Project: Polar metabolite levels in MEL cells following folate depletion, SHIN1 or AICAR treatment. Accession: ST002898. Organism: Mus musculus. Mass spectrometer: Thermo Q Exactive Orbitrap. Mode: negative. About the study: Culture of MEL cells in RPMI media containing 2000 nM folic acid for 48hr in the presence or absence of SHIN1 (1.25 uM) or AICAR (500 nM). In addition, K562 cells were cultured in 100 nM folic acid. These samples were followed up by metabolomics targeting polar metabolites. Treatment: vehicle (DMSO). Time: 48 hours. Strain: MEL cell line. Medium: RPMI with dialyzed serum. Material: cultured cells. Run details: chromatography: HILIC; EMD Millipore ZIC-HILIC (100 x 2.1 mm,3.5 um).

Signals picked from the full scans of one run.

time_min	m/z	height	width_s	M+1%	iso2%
2.26	222.040	1.1e5	9	-	-
2.26	340.067	1.1e5	7	-	-
2.26	192.030	1.0e5	12	-	-
2.26	240.062	1.0e5	6	-	-
2.26	149.035	1.0e5	10	-	-
2.26	199.097	9.8e4	14	-	-
2.26	213.040	9.8e4	9	-	-
2.26	291.160	9.3e4	10	-	-
2.26	136.040	9.3e4	17	-	-
2.26	258.027	9.2e4	16	-	-
2.26	315.083	9.0e4	13	-	-
2.26	201.076	8.9e4	27	-	-
2.26	363.057	8.8e4	22	-	-
2.26	284.077	8.5e4	11	-	-
2.26	318.083	8.5e4	19	-	-
2.26	245.066	8.0e4	6	-	-
2.26	370.078	7.7e4	17	-	-
2.26	388.088	7.3e4	17	-	-
2.26	728.561	7.2e4	59	-	-
2.26	327.083	7.1e4	13	-	-
2.26	239.031	7.0e4	32	-	-
2.26	385.088	6.9e4	9	-	-
2.26	239.067	6.8e4	66	-	-
2.26	373.088	6.2e4	22	-	-
2.29	234.061	8.8e5	22	-	-
2.29	298.056	5.0e5	12	-	-
2.29	241.144	4.7e5	6	-	-
2.29	360.057	3.5e5	19	-	-
2.29	274.056	3.4e5	22	-	-
2.29	526.164	2.5e5	6	-	-
2.29	323.107	2.5e5	6	-	-
2.29	207.012	2.4e5	13	-	-
2.29	151.999	2.2e5	12	-	-
2.29	320.062	1.8e5	19	-	-
2.29	355.078	1.3e5	14	-	-
2.29	130.051	1.1e5	34	-	-
2.29	85.999	1.0e5	14	-	-
2.29	313.067	9.3e4	40	-	-
2.29	185.082	8.7e4	16	-	-
2.29	194.045	7.0e4	22	-	-
